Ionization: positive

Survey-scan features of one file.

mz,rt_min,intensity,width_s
541.550,17.30,4.3e1,3
369.315,17.30,4.1e1,7
103.957,17.30,3.3e1,10
568.577,17.31,1.1e2,10
417.317,17.31,9.1e1,17
652.658,17.31,8.6e1,9
623.523,17.31,7.8e1,14
682.616,17.31,6.8e1,4
371.278,17.31,6.8e1,6
707.498,17.31,5.3e1,9
413.274,17.31,5.0e1,8
229.140,17.31,4.6e1,5
430.318,17.31,3.7e1,5
612.525,17.32,1.1e2,5
517.439,17.32,1.1e2,8
642.574,17.32,1.1e2,5
643.559,17.32,1.0e2,7
531.462,17.32,9.6e1,4
610.619,17.32,9.1e1,3
712.621,17.32,8.7e1,2
555.454,17.32,8.1e1,4
417.307,17.32,7.3e1,5
533.369,17.32,7.2e1,9
470.459,17.32,5.5e1,5
648.627,17.33,1.3e2,8
551.520,17.33,1.2e2,6
557.460,17.33,1.2e2,4
494.445,17.33,1.1e2,4
559.477,17.33,1.1e2,4
766.568,17.33,9.9e1,5
651.547,17.33,7.1e1,4
760.218,17.33,6.7e1,3
498.510,17.33,4.9e1,8
432.345,17.33,4.7e1,4
689.672,17.33,3.5e1,3
747.557,17.34,1.1e2,15
685.442,17.34,1.0e2,5
415.298,17.34,9.9e1,6
613.516,17.34,9.7e1,4
641.559,17.34,9.0e1,3
680.479,17.34,9.0e1,5
450.401,17.34,8.7e1,7
681.492,17.34,7.8e1,4
488.396,17.34,7.3e1,5
514.427,17.34,6.4e1,5
568.480,17.34,9.5e1,5
423.355,17.34,8.9e1,20
462.400,17.34,7.0e1,4
421.351,17.34,6.7e1,6
716.560,17.34,6.5e1,4
748.546,17.34,6.1e1,3
433.352,17.34,5.6e1,9
377.307,17.34,4.4e1,6
805.585,17.34,3.9e1,6
513.419,17.35,1.2e2,15
429.317,17.35,1.1e2,18
612.518,17.35,1.1e2,8
584.499,17.35,1.1e2,8
731.505,17.35,9.5e1,4
540.445,17.35,9.3e1,6
664.664,17.35,8.6e1,11
526.536,17.35,7.8e1,5
621.426,17.35,5.3e1,6
686.437,17.35,4.8e1,3
406.333,17.35,4.6e1,3
472.385,17.35,4.2e1,8
662.649,17.36,1.2e2,5
598.525,17.36,1.0e2,14
654.572,17.36,9.0e1,4
437.380,17.36,8.6e1,14
399.309,17.36,8.2e1,13
483.456,17.36,6.2e1,3
773.250,17.36,5.3e1,4
215.124,17.36,4.9e1,6
555.571,17.36,4.6e1,9
363.296,17.36,3.6e1,3
182.188,17.36,3.4e1,3
647.586,17.37,1.1e2,5
579.560,17.37,1.0e2,6
627.528,17.37,9.6e1,4
583.484,17.37,8.8e1,5
367.321,17.37,4.4e1,4
542.562,17.37,4.0e1,5
832.260,17.37,3.4e1,3
633.588,17.38,1.2e2,11
674.643,17.38,9.9e1,12
688.558,17.38,9.5e1,4
671.584,17.38,9.0e1,7
439.394,17.38,8.6e1,5
488.406,17.38,7.8e1,6
395.332,17.38,6.9e1,10
382.326,17.38,3.9e1,6
591.550,17.39,1.3e2,4
480.431,17.39,1.1e2,4
530.451,17.39,1.1e2,15
481.438,17.39,9.0e1,9
423.346,17.39,7.9e1,5
649.637,17.39,7.4e1,8
948.726,17.39,7.4e1,5
395.338,17.39,7.0e1,7
431.333,17.39,5.2e1,5
434.364,17.39,4.5e1,5
358.260,17.39,4.2e1,9
585.488,17.39,1.3e2,4
587.504,17.39,1.3e2,5
506.453,17.39,1.3e2,7
568.570,17.39,1.2e2,3
539.525,17.39,1.1e2,11
626.561,17.39,9.7e1,4
541.445,17.39,9.3e1,7
612.172,17.39,8.2e1,6
539.417,17.39,5.5e1,4
392.298,17.39,4.1e1,3
904.701,17.40,1.2e2,5
621.595,17.40,1.2e2,6
463.401,17.40,1.1e2,6
553.534,17.40,1.1e2,5
676.659,17.40,1.0e2,12
726.636,17.40,9.7e1,6
415.304,17.40,9.2e1,9
909.659,17.40,9.0e1,6
746.569,17.40,8.7e1,8
643.566,17.40,8.3e1,4
690.672,17.40,7.3e1,7
436.384,17.40,6.4e1,7
596.494,17.40,5.8e1,3
291.251,17.40,5.0e1,11
403.297,17.40,4.5e1,11
918.710,17.40,3.9e1,5
527.429,17.41,1.2e2,18
452.403,17.41,1.2e2,11
547.484,17.41,1.2e2,11
495.454,17.41,1.1e2,6
611.530,17.41,9.9e1,5
558.479,17.41,9.6e1,7
658.617,17.41,9.1e1,8
772.244,17.41,8.6e1,13
746.583,17.41,8.5e1,15
511.495,17.41,7.9e1,3
397.339,17.41,7.9e1,4
681.565,17.41,7.9e1,5
462.390,17.41,7.7e1,9
697.593,17.41,7.6e1,11
448.379,17.41,5.7e1,5
444.339,17.41,5.6e1,5
368.306,17.41,5.5e1,8
949.730,17.41,4.9e1,3
759.586,17.41,4.2e1,6
860.665,17.42,1.3e2,7
599.508,17.42,1.2e2,7
561.504,17.42,1.1e2,5
467.413,17.42,1.1e2,16
407.332,17.42,9.6e1,7
501.412,17.42,9.5e1,10
627.538,17.42,9.4e1,8
417.302,17.42,8.6e1,4
865.625,17.42,8.5e1,6
464.419,17.42,7.4e1,7
745.594,17.42,5.7e1,6
402.293,17.42,5.7e1,7
727.618,17.42,5.4e1,5
433.346,17.42,5.1e1,5
349.289,17.42,4.6e1,14
182.190,17.42,4.5e1,11
565.538,17.43,1.2e2,6
865.638,17.43,9.7e1,5
617.578,17.43,8.5e1,6
422.365,17.43,7.8e1,13
668.621,17.43,7.3e1,5
653.553,17.43,6.6e1,3
336.292,17.43,5.9e1,6
702.694,17.43,5.7e1,6
711.606,17.43,5.6e1,3
503.424,17.44,1.2e2,13
494.453,17.44,1.1e2,7
464.408,17.44,1.1e2,27
439.388,17.44,8.7e1,8
462.396,17.44,7.3e1,11
460.368,17.44,7.1e1,7
446.332,17.44,6.7e1,6
874.699,17.44,4.6e1,5
591.400,17.44,3.6e1,2
698.611,17.44,1.2e2,4
554.552,17.44,1.2e2,16
662.641,17.44,1.1e2,3
518.452,17.44,1.1e2,22
589.531,17.44,1.0e2,12
647.597,17.44,9.0e1,3
555.446,17.44,7.7e1,5
652.566,17.44,7.2e1,4
322.297,17.44,4.8e1,5
624.626,17.45,1.2e2,3
466.419,17.45,1.0e2,13
712.628,17.45,9.8e1,8
568.473,17.45,8.4e1,5
751.525,17.45,7.3e1,4
717.564,17.45,6.5e1,7
715.592,17.45,6.3e1,5
793.560,17.45,6.1e1,2
663.652,17.45,5.6e1,5
